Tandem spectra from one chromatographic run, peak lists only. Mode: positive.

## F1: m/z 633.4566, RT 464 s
LOW (≤ 5 %) | 89.060 133.087 177.113 233.190 519.264 630.056 631.454
TOP (> 50 %) | 633.457

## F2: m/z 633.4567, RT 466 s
LOW (≤ 5 %) | 133.091 513.251 631.463
TOP (> 50 %) | 633.456

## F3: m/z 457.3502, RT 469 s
MID (5–20 %) | 398.273
TOP (> 50 %) | 457.350

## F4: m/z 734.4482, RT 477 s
LOW (≤ 5 %) | 133.085 144.079 166.091
MID (5–20 %) | 117.091
TOP (> 50 %) | 734.450

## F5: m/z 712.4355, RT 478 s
LOW (≤ 5 %) | 233.189 651.404 708.910 709.484
MID (5–20 %) | 481.268
TOP (> 50 %) | 712.436

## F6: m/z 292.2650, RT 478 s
LOW (≤ 5 %) | 84.080
MID (5–20 %) | 81.033 86.097 112.076 138.093 264.271
TOP (> 50 %) | 292.264

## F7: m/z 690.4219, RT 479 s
LOW (≤ 5 %) | 133.086 233.118
MID (5–20 %) | 325.213
TOP (> 50 %) | 690.424

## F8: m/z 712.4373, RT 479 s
LOW (≤ 5 %) | 80.949 325.209 668.420 668.915 695.438
TOP (> 50 %) | 712.435

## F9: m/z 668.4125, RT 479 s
LOW (≤ 5 %) | 665.490 666.412
MID (5–20 %) | 133.086
TOP (> 50 %) | 668.411

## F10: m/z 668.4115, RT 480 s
MID (5–20 %) | 89.059
TOP (> 50 %) | 668.409

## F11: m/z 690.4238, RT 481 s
LOW (≤ 5 %) | 233.193 519.263
TOP (> 50 %) | 690.426

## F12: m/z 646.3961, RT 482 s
LOW (≤ 5 %) | 133.086 277.219 519.258 644.017
MID (5–20 %) | 128.954
TOP (> 50 %) | 646.396

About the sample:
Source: Homo sapiens
Mass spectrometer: maXis
Preparation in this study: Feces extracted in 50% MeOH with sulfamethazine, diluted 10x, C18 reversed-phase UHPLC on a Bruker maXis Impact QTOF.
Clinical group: HIV infection with opioid and methamphetamine addiction
Method: C18 RP-UHPLC, Bruker maXis Impact
Material: feces
Treatment: with buffer
Extract: 50% methanol
Title: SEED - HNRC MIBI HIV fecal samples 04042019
